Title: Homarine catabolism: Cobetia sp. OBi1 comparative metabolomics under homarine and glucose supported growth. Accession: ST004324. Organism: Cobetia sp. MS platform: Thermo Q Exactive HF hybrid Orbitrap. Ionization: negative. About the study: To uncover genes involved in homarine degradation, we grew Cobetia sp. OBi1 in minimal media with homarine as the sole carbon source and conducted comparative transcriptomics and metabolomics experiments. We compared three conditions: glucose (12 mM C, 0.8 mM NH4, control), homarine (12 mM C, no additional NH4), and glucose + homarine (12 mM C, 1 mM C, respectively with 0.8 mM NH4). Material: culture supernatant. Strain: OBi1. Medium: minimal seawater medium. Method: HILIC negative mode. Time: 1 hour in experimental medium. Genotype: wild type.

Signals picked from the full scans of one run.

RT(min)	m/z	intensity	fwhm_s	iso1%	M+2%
8.00	337.907	5.4e4	14	-	-
8.00	133.991	5.3e4	6	-	-
8.01	173.957	3.6e5	29	-	-
8.01	122.035	2.0e5	20	-	-
8.01	490.037	1.0e5	23	-	-
8.01	113.060	9.0e4	7	-	-
8.01	174.078	7.4e4	7	-	-
8.03	174.954	2.5e5	30	-	-
8.03	292.892	2.0e5	26	-	-
8.03	155.946	1.9e5	27	-	-
8.03	389.930	1.3e5	13	-	-
8.04	194.940	1.8e5	29	-	-
8.04	239.096	1.1e5	30	-	-
8.04	156.944	1.1e5	25	-	-
8.04	162.078	7.4e4	6	-	-
8.04	71.013	6.4e4	20	-	-
8.04	311.903	6.1e4	32	-	-
8.06	120.959	1.7e5	9	-	-
8.06	135.067	8.7e4	12	-	-
8.06	311.953	7.7e4	15	-	-
8.07	131.036	4.0e5	9	-	-
8.07	66.009	4.0e5	10	-	-
8.07	108.019	2.2e5	4	-	-
8.07	162.067	2.1e5	9	-	-
8.07	61.001	2.0e5	4	-	-
8.07	116.025	1.1e5	7	-	-
8.07	84.019	9.9e4	8	-	-
8.07	225.090	7.4e4	16	-	-
8.07	108.039	6.8e4	10	-	-
8.07	158.047	6.5e4	11	-	-
8.07	164.046	5.9e4	11	-	-
8.09	240.091	7.4e4	20	-	-
8.11	139.982	1.6e5	15	-	-
8.11	238.089	7.3e4	18	-	-
8.12	272.884	8.9e4	29	-	-
8.12	217.108	8.2e4	14	-	-
8.12	179.056	5.6e4	13	-	-
8.14	258.922	6.7e4	11	-	-
8.14	234.922	5.5e4	22	-	-
8.15	119.061	8.1e4	28	-	-
8.15	185.083	8.1e4	13	-	-
8.15	114.935	7.1e4	20	-	-
8.15	61.036	5.9e4	6	-	-
8.15	185.046	5.7e4	15	-	-
8.17	143.034	2.1e5	16	-	-
8.17	105.018	1.5e5	11	-	-
8.17	99.044	8.2e4	16	-	-
8.17	165.078	7.8e4	21	-	-
8.17	200.094	6.4e4	18	-	-
8.18	116.034	2.5e5	13	-	-
8.18	171.102	5.8e4	13	-	-
8.20	123.901	6.2e4	11	-	-
8.27	287.912	1.6e5	26	-	-
8.27	129.055	5.6e4	20	-	-
8.29	230.013	1.2e5	13	-	-
8.29	61.036	6.1e4	21	-	-
8.31	133.991	7.2e4	12	-	-
8.32	212.929	1.4e5	18	-	-
8.32	135.894	1.2e5	16	-	-
8.32	235.922	8.6e4	12	-	-
8.32	134.864	8.1e4	17	-	-
8.34	111.019	1.8e5	21	-	-
8.34	127.076	1.0e5	14	-	-
8.34	171.831	7.3e4	23	-	-
8.34	174.067	6.3e4	15	-	-
8.34	84.027	5.6e4	13	-	-
8.35	124.121	3.4e5	14	-	-
8.35	248.054	8.1e4	18	-	-
8.35	172.830	7.7e4	20	-	-
8.35	258.922	7.1e4	21	-	-
8.35	102.019	6.0e4	13	-	-
8.37	94.924	2.9e5	15	-	-
8.37	108.019	2.0e5	14	-	-
8.37	144.056	1.8e5	11	-	-
8.37	172.062	1.5e5	13	-	-
8.37	76.987	1.4e5	12	-	-
8.37	215.093	1.4e5	13	-	-
8.37	330.920	1.3e5	11	-	-
8.37	216.089	1.2e5	6	-	-
8.37	128.998	1.1e5	11	-	-
8.37	93.017	1.1e5	13	-	-
8.37	108.039	1.0e5	13	-	-
8.37	174.078	1.0e5	6	-	-
8.37	130.995	9.9e4	8	-	-
8.37	110.043	9.7e4	24	-	-
8.37	138.030	9.2e4	8	-	-
8.37	140.046	8.9e4	7	-	-
8.37	156.056	8.8e4	7	-	-
8.37	127.050	8.6e4	8	-	-
8.37	425.152	8.2e4	15	-	-
8.37	94.040	8.0e4	18	-	-
8.37	225.026	7.8e4	11	-	-
8.37	353.010	7.0e4	17	-	-
8.37	355.007	7.0e4	12	-	-
8.37	212.132	7.0e4	13	-	-
8.37	187.051	7.0e4	15	-	-
8.37	146.055	5.9e4	7	-	-
8.38	295.051	4.4e5	19	-	-
8.38	92.927	3.4e5	14	-	-
8.38	130.957	2.6e5	11	-	-
8.38	246.058	1.9e5	17	-	-
8.38	142.014	1.5e5	14	-	-
8.38	328.169	1.5e5	12	-	-
8.38	257.940	9.7e4	15	-	-
8.38	223.029	8.4e4	13	-	-
8.38	70.945	8.3e4	7	-	-
8.38	314.906	7.2e4	9	-	-
8.38	132.899	7.1e4	17	-	-
8.40	136.891	3.0e5	15	-	-
8.40	183.067	9.7e4	15	-	-
8.40	203.093	8.5e4	16	-	-
8.40	160.062	8.0e4	13	-	-
8.40	196.064	7.1e4	14	-	-
8.40	243.100	6.3e4	7	-	-
8.40	68.024	5.7e4	10	-	-
8.40	72.942	5.3e4	10	-	-
8.41	107.024	2.8e5	11	-	-
8.41	211.931	1.9e5	19	-	-
8.41	132.867	1.1e5	18	-	-
8.41	188.093	1.0e5	16	-	-
8.41	390.887	7.9e4	9	-	-
8.41	136.012	6.2e4	13	-	-
8.41	215.057	5.5e4	10	-	-
8.43	336.899	2.3e5	17	-	-
8.43	297.048	1.7e5	18	-	-
8.43	69.008	1.6e5	17	-	-
8.43	177.981	1.6e5	9	-	-
8.43	312.909	1.3e5	15	-	-
8.43	135.044	1.0e5	17	-	-
8.43	311.025	7.7e4	15	-	-
8.43	93.019	7.5e4	16	-	-
8.43	149.060	5.8e4	18	-	-
8.44	134.072	1.3e5	12	-	-
8.44	132.954	1.0e5	14	-	-
8.44	242.104	8.9e4	21	-	-
8.44	123.019	7.4e4	18	-	-
8.44	289.909	6.6e4	22	-	-
8.44	137.046	6.0e4	5	-	-
8.44	290.907	5.6e4	13	-	-
8.46	134.035	4.5e5	11	-	-
8.46	81.045	4.1e5	28	-	-
8.46	133.051	3.7e5	11	-	-
8.46	157.051	3.7e5	4	-	-
8.46	111.055	3.2e5	11	-	-
8.46	138.067	3.0e5	9	-	-
8.46	124.051	2.9e5	11	-	-
8.46	186.078	2.9e5	11	-	-
8.46	147.067	2.7e5	11	-	-
8.46	179.035	2.7e5	13	-	-
8.46	66.009	2.7e5	16	-	-
8.46	122.035	2.6e5	9	-	-
8.46	98.024	2.5e5	94	-	-
8.46	175.062	2.3e5	11	-	-
8.46	169.834	1.5e5	20	-	-
8.46	125.035	1.5e5	22	-	-
8.46	161.083	1.5e5	16	-	-
8.46	112.998	1.4e5	40	-	-
8.46	210.079	1.3e5	30	-	-
8.46	84.019	1.2e5	15	-	-
8.46	152.046	1.2e5	11	-	-
8.46	225.090	1.2e5	20	-	-
8.46	160.051	1.2e5	14	-	-
8.46	146.035	1.1e5	13	-	-
8.46	164.083	1.0e5	9	-	-
8.46	133.059	9.1e4	32	-	-
8.46	164.046	7.6e4	20	-	-
8.46	176.083	6.2e4	9	-	-
8.46	129.030	5.9e4	14	-	-
8.47	211.505	1.1e5	18	-	-
8.47	168.836	1.0e5	19	-	-
8.47	230.105	6.4e4	7	-	-
8.49	93.044	2.4e5	12	-	-
8.49	167.836	1.4e5	21	-	-
8.49	284.942	1.2e5	12	-	-
8.49	212.018	6.4e4	8	-	-
8.50	201.077	1.2e5	21	-	-
8.50	82.960	1.0e5	17	-	-
8.52	131.036	4.2e5	6	-	-
8.52	148.051	4.0e5	16	-	-
8.52	110.035	2.9e5	5	-	-
8.52	89.013	9.5e4	14	-	-
8.54	110.975	4.2e5	13	-	-
8.54	364.890	1.9e5	14	-	-
8.54	170.833	1.2e5	25	-	-
8.54	238.089	5.5e4	29	-	-
8.55	110.024	2.3e5	15	-	-
8.55	165.030	1.4e5	14	-	-
8.55	366.887	9.4e4	18	-	-
8.55	268.902	8.6e4	25	-	-
8.57	71.013	6.2e4	18	-	-
8.58	362.919	1.3e5	9	-	-
8.60	135.029	2.7e5	12	-	-
8.61	214.081	3.5e5	72	-	-
8.61	61.027	7.4e4	63	-	-
8.63	206.163	1.0e5	81	-	-
8.63	293.892	8.5e4	30	-	-
8.64	164.082	9.7e4	7	-	-
8.66	169.098	7.6e4	29	-	-
8.66	415.029	6.5e4	6	-	-
8.66	150.030	5.4e4	25	-	-
8.67	113.035	2.4e5	172	-	-
8.67	326.189	7.4e4	13	-	-
8.69	259.074	2.7e5	144	-	-
8.69	239.140	8.1e4	78	-	-
8.69	200.997	6.4e4	43	-	-
8.69	312.173	6.1e4	27	-	-
8.70	132.029	1.6e5	12	-	-
8.70	117.928	9.1e4	22	-	-
8.70	138.030	6.5e4	11	-	-
8.70	165.041	6.4e4	11	-	-
8.70	112.040	5.2e4	12	-	-
8.72	302.998	8.8e4	10	-	-
8.72	135.035	5.6e4	20	-	-
8.74	299.066	7.3e4	9	-	-
8.75	177.495	2.0e5	7	-	-
8.75	164.046	8.1e4	10	-	-
8.75	61.017	7.8e4	6	-	-
8.75	354.996	6.1e4	6	-	-
8.75	206.047	5.5e4	6	-	-
8.75	133.991	5.2e4	39	-	-
8.77	147.067	3.0e5	7	-	-
8.77	90.009	2.9e5	4	-	-
8.77	198.079	2.7e5	6	-	-
8.77	200.094	1.3e5	7	-	-
8.77	89.013	1.1e5	23	-	-
8.77	174.067	9.2e4	12	-	-
8.77	234.933	8.2e4	23	-	-
8.77	242.104	7.2e4	14	-	-
8.77	184.002	6.6e4	17	-	-
8.77	188.058	6.0e4	13	-	-
8.77	114.934	5.6e4	17	-	-
8.77	102.019	5.5e4	8	-	-
8.77	123.019	5.2e4	15	-	-
8.78	61.002	1.4e5	7	-	-
8.78	212.018	7.5e4	14	-	-
8.78	239.096	7.2e4	12	-	-
8.80	177.992	1.0e5	13	-	-
8.81	413.054	1.1e5	37	-	-
8.83	142.014	2.0e5	12	-	-
8.83	162.978	7.6e4	13	-	-
8.83	179.056	6.3e4	36	-	-
8.83	107.037	5.9e4	7	-	-
8.84	164.035	8.0e4	10	-	-
8.84	154.087	6.5e4	17	-	-
8.84	136.936	6.3e4	19	-	-
8.84	391.910	6.2e4	24	-	-
8.84	221.155	5.4e4	23	-	-
8.86	96.984	2.3e5	93	-	-
8.86	95.975	2.2e5	29	-	-
8.86	61.036	6.8e4	19	-	-
8.86	216.922	6.4e4	8	-	-
8.87	235.954	3.7e5	226	-	-
8.89	173.082	3.0e5	14	-	-
8.89	129.030	5.5e4	7	-	-
8.89	82.960	5.2e4	6	-	-
8.91	118.040	4.4e5	9	-	-
8.91	121.040	1.2e5	9	-	-
8.91	216.089	1.2e5	8	-	-
8.91	183.067	1.0e5	25	-	-
8.91	299.067	8.0e4	35	-	-
8.91	158.047	7.8e4	6	-	-
8.91	174.078	7.0e4	16	-	-
8.91	196.063	6.8e4	8	-	-
8.92	69.008	1.1e5	8	-	-
8.92	135.067	9.0e4	24	-	-
8.92	299.093	5.6e4	9	-	-
8.94	61.003	8.3e4	5	-	-
8.94	107.037	6.9e4	6	-	-
8.94	239.096	5.7e4	12	-	-
8.94	122.967	5.6e4	11	-	-
8.95	213.074	3.6e5	7	-	-
8.95	168.060	5.3e4	7	-	-
8.97	215.093	6.0e4	25	-	-
8.97	200.997	5.7e4	12	-	-
9.00	490.037	7.9e4	36	-	-
9.01	341.024	1.3e5	15	-	-
9.01	206.498	1.0e5	7	-	-
9.01	326.189	5.9e4	13	-	-
9.01	186.933	5.2e4	8	-	-
9.04	121.099	1.8e5	13	-	-
9.04	118.014	5.8e4	9	-	-
9.06	79.956	6.7e4	34	-	-
9.06	312.173	6.1e4	6	-	-
9.07	205.997	2.3e5	18	-	-
9.07	412.059	1.8e5	41	-	-
9.07	69.008	1.0e5	12	-	-
9.07	127.051	9.1e4	19	-	-
9.07	154.087	7.4e4	13	-	-
9.07	212.132	6.5e4	10	-	-
9.07	114.935	6.4e4	23	-	-
9.07	391.909	5.4e4	4	-	-
9.09	65.997	2.1e5	5	-	-
9.09	107.037	6.4e4	6	-	-
9.11	567.013	7.1e4	30	-	-
9.12	85.028	3.4e5	18	-	-
9.12	227.570	8.4e4	14	-	-
9.12	294.889	5.2e4	23	-	-
9.14	141.001	2.1e5	69	-	-
9.14	138.940	7.6e4	46	-	-
9.14	164.035	7.1e4	12	-	-
9.15	114.935	6.4e4	10	-	-
9.15	202.002	5.7e4	12	-	-
9.17	84.019	9.1e4	12	-	-
9.17	191.493	8.0e4	17	-	-
9.17	100.003	7.0e4	26	-	-
9.17	195.016	6.4e4	5	-	-
9.17	227.058	5.8e4	27	-	-
9.17	234.933	5.6e4	9	-	-
9.18	148.051	4.0e5	5	-	-
9.18	122.035	2.1e5	5	-	-
9.18	66.009	2.0e5	12	-	-
9.18	108.019	1.9e5	9	-	-
9.18	191.057	9.2e4	34	-	-
9.18	210.079	9.1e4	22	-	-
9.18	135.067	7.9e4	15	-	-
9.18	130.022	6.0e4	13	-	-
9.18	135.030	5.6e4	10	-	-
9.20	78.966	1.5e5	16	-	-
9.20	164.083	9.0e4	46	-	-
9.20	133.059	7.6e4	7	-	-
9.20	74.993	7.0e4	7	-	-
9.21	159.077	3.4e5	13	-	-
9.21	138.004	1.1e5	14	-	-
9.21	61.004	1.0e5	13	-	-
9.21	129.030	7.1e4	25	-	-
9.23	490.095	8.5e4	13	-	-
9.23	93.017	7.3e4	36	-	-
9.23	138.943	6.1e4	43	-	-
9.24	227.566	9.0e4	71	-	-
9.24	63.991	6.5e4	30	-	-
9.26	403.979	3.6e5	14	-	-
9.26	61.998	2.4e5	180	-	-
9.26	82.960	6.3e4	18	-	-
9.27	229.029	1.0e5	15	-	-
9.27	129.055	9.2e4	12	-	-
9.27	200.997	5.2e4	14	-	-
9.29	200.986	1.8e5	20	-	-
9.29	253.087	1.6e5	132	-	-
9.29	251.996	1.3e5	13	-	-
9.29	559.934	5.8e4	8	-	-
9.29	158.047	5.7e4	17	-	-
9.31	133.991	6.8e4	5	-	-
9.31	123.901	5.6e4	20	-	-
9.32	481.957	2.0e5	12	-	-
9.32	404.980	8.0e4	15	-	-
9.32	242.104	5.6e4	8	-	-
9.35	65.997	2.5e5	4	-	-
9.35	207.030	1.3e5	7	-	-
9.35	108.045	8.8e4	12	-	-
9.35	184.991	8.2e4	17	-	-
9.37	78.966	1.3e5	11	-	-
9.37	162.078	7.7e4	21	-	-
9.37	567.013	6.4e4	9	-	-
9.37	234.933	6.2e4	25	-	-
9.37	312.173	5.6e4	10	-	-
9.37	61.027	5.6e4	5	-	-
9.37	150.030	5.6e4	13	-	-
9.37	84.027	5.4e4	7	-	-
9.38	148.113	8.2e4	105	-	-
9.38	212.132	6.6e4	7	-	-
9.38	188.094	6.2e4	10	-	-
9.41	214.081	3.3e5	45	-	-
9.41	216.124	6.5e4	7	-	-
9.41	200.058	6.0e4	8	-	-
9.41	156.056	5.9e4	6	-	-
9.43	277.018	2.6e5	8	-	-
9.43	269.942	9.8e4	13	-	-
9.43	497.174	6.7e4	21	-	-
9.43	165.040	6.6e4	23	-	-
9.43	199.062	6.0e4	6	-	-
9.44	181.059	8.8e4	14	-	-
9.44	314.931	5.9e4	21	-	-
9.46	164.035	6.8e4	12	-	-
9.46	84.019	6.6e4	4	-	-
9.46	61.027	5.8e4	8	-	-
9.47	173.082	3.4e5	10	-	-
9.47	305.124	9.3e4	8	-	-
9.49	179.997	1.0e5	14	-	-
9.49	202.499	8.1e4	16	-	-
9.49	401.149	7.5e4	15	-	-
9.50	121.051	4.5e5	11	-	-
9.50	141.001	1.9e5	28	-	-
9.50	315.033	1.2e5	15	-	-
9.50	242.105	8.1e4	10	-	-
9.50	227.058	6.4e4	11	-	-
9.52	347.920	9.8e4	16	-	-
9.52	473.284	9.5e4	45	-	-
9.52	154.087	6.4e4	10	-	-
9.54	179.056	1.2e5	10	-	-
9.55	227.568	9.4e4	22	-	-
9.55	170.996	6.5e4	25	-	-
9.55	396.027	5.2e4	8	-	-
9.57	201.088	7.2e4	19	-	-
9.58	155.988	1.4e5	10	-	-
9.58	98.035	5.7e4	15	-	-
9.60	87.019	1.5e5	16	-	-
9.60	165.041	8.8e4	7	-	-
9.60	200.997	7.1e4	19	-	-
9.60	128.034	7.1e4	11	-	-
9.60	107.037	6.7e4	7	-	-
